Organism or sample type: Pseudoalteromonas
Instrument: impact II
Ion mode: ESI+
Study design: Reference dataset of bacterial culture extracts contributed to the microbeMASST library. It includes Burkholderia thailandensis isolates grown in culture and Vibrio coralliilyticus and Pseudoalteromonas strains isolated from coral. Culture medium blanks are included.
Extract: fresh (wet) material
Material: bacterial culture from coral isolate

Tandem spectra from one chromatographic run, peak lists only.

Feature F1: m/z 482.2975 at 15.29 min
High (over 40%): [482.2967]
Mid (10 to 40%): [480.2935]
Low (up to 10%): [204.0383]

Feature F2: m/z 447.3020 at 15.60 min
High (over 40%): [447.2997, 330.2424]
Mid (10 to 40%): [312.2321, 302.2484]
Low (up to 10%): [331.2468, 313.2347, 303.2532, 246.1506, 232.1685, 218.1534, 204.1030, 174.0910, 164.0693, 162.0888, 148.0757, 122.0606, 109.0520]

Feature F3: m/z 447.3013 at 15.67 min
High (over 40%): [447.3006, 330.2426]
Mid (10 to 40%): [312.2328, 302.2469]
Low (up to 10%): [331.2455, 313.2333, 303.2502, 246.1484, 232.1705, 174.0905, 164.0698, 109.0524]

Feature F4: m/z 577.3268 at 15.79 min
High (over 40%): [577.3262]
Mid (10 to 40%): [559.3147, 309.0877, 281.0905, 263.0816]
Low (up to 10%): [523.2939, 495.3026, 311.0680, 291.0757, 283.0720, 267.0761, 235.0871, 221.0709, 86.0970]

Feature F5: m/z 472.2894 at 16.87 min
High (over 40%): [164.0169]
Mid (10 to 40%): [472.2883, 440.2609, 216.1383, 173.0961, 146.0603]
Low (up to 10%): [309.2804, 307.2622, 277.2531, 217.1424, 165.0199, 109.1016, 97.1013, 81.0694, 79.0555]

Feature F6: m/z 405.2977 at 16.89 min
High (over 40%): [405.2971]
Mid (10 to 40%): [120.0810]
Low (up to 10%): [387.2867, 166.0872]

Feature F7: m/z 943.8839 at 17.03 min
High (over 40%): [943.8784]
Mid (10 to 40%): [650.2760, 262.1029, 86.0967]
Low (up to 10%): [764.9667, 679.9104, 679.4080, 623.3691, 587.3515, 517.2392, 389.1842, 292.1305, 244.0939, 226.1206, 134.0968]

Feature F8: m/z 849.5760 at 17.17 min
High (over 40%): [849.5742, 400.2847]
Mid (10 to 40%): [414.3005, 401.2881, 372.2907, 274.1808]
Low (up to 10%): [476.2803, 474.3210, 386.2709, 322.2735, 197.0813, 134.0975, 86.0966]

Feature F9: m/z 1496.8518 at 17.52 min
High (over 40%): [1496.8477]
Mid (10 to 40%): [813.3426]
Low (up to 10%): [998.4662, 997.4618, 814.3444, 425.1670]

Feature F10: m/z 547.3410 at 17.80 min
High (over 40%): [547.3386]
Low (up to 10%): [243.0629]

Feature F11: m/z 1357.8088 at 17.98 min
High (over 40%): [1357.8027, 535.2516]
Mid (10 to 40%): [536.2539]
Low (up to 10%): [389.1825]

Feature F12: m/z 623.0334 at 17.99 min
High (over 40%): [623.0316, 540.0063, 477.9893, 393.9707]
Mid (10 to 40%): [558.0177, 475.9940, 457.9856, 455.9878, 415.9726, 413.9771, 351.9615, 331.9538, 289.9442, 269.9368, 268.2622, 254.2479, 125.9914]
Low (up to 10%): [290.9286]
